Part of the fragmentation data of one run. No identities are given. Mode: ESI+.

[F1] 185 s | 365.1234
m/e,I (%)
99.0449,16.7
185.0970,16.4
199.1119,16.8
203.0703,16.5
213.0918,21.8
215.1074,19.5
217.0864,16.8
227.1079,25.1
231.0661,18.8
231.1024,23.6
241.0865,16.9
241.1236,17.1
255.1004,27.6
259.0982,18.4
273.1132,20.9
283.0971,16.1
287.0932,17.4
301.1098,24.6
301.1454,27.6
303.1237,17.3
319.1190,20.3
319.1575,18.4
329.1032,22.5
329.1396,19.3
347.0788,17.3
347.1169,39.3
347.1566,30.5
365.1222,100.0

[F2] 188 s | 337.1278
m/e,I (%)
109.0654,15.9
157.1021,13.9
159.0808,16.8
161.0966,15.8
166.0502,15.6
175.0756,18.3
185.0970,17.2
187.1125,18.0
189.0915,16.5
203.1068,18.5
213.0907,18.9
217.0862,23.0
227.1057,20.6
231.0650,19.2
231.1031,19.6
245.1152,19.9
255.1017,20.8
259.0977,19.8
273.1140,31.4
275.1225,15.9
277.1184,18.7
291.1201,39.0
301.1084,31.1
319.0823,15.6
319.1209,44.4
319.1587,21.8
319.2072,19.4
337.1273,100.0

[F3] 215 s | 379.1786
m/e,I (%)
81.0706,37.0
87.0448,38.2
89.0605,37.5
135.0806,38.0
159.0811,37.2
161.0968,39.1
185.0961,51.8
189.0915,35.8
199.1121,36.7
227.1069,45.2
241.0866,36.1
241.1220,42.7
245.1167,42.6
255.1023,39.1
255.1384,42.9
269.1190,36.4
273.1126,40.3
283.1326,38.5
287.1284,35.6
315.1235,58.6
315.1600,59.0
333.1345,50.8
333.1715,35.8
343.1182,51.5
343.1552,60.3
361.1276,76.5
361.1660,99.2
379.1756,100.0

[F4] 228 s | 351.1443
m/e,I (%)
107.0863,24.4
119.0857,23.4
135.0806,26.8
147.0815,23.4
161.0959,24.0
171.1170,28.8
173.0961,27.7
175.0758,24.0
175.1120,25.2
203.1076,28.4
217.1230,27.2
227.1075,30.7
231.1017,23.8
241.1225,23.7
245.1171,39.8
259.1332,30.2
269.1538,29.2
273.1127,37.3
273.1486,24.8
287.1286,53.1
287.1648,33.6
291.1238,26.4
305.1390,45.6
315.1227,31.2
315.1595,36.9
333.1336,56.8
333.1709,48.3
351.1430,100.0

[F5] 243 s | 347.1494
m/e,I (%)
111.0446,19.2
129.0551,13.7
135.0809,14.2
145.1017,12.5
157.1017,13.5
161.0965,13.0
173.0968,12.4
201.1124,18.0
213.1273,16.6
227.1053,18.5
241.0867,12.5
241.1232,17.3
255.1392,16.5
269.1178,15.7
269.1537,16.9
283.1335,20.6
283.1662,22.0
287.0941,13.1
287.1291,23.0
287.1649,14.5
301.1443,30.4
301.1810,19.9
311.1286,18.1
311.1654,14.3
329.1030,19.0
329.1388,38.2
329.1757,43.0
347.1481,100.0

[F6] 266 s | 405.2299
m/e,I (%)
81.0707,37.5
93.0708,33.9
95.0861,50.9
107.0859,38.1
109.0653,34.0
119.0861,45.1
121.0653,32.5
121.1019,41.6
123.0812,40.2
133.1016,36.0
135.0809,38.5
145.1016,36.9
149.0968,37.0
159.1171,34.0
161.0967,41.8
171.1178,35.2
173.0969,38.7
175.1121,31.5
187.1123,35.5
231.1020,100.0
327.1586,36.5
341.1761,42.0
359.1874,37.1
369.1708,37.5
369.2073,44.9
387.1796,58.1
387.2227,62.0
405.2308,65.1

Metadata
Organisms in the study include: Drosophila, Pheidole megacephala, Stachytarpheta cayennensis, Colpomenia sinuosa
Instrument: Q Exactive
Preparation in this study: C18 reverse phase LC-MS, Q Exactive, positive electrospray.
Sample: method: C18 reverse phase, positive mode, Q Exactive; material: seawater dissolved organic matter; extract: methanol (100%); latitude and longitude as deposited: 21.59 N, 157.96 W
Data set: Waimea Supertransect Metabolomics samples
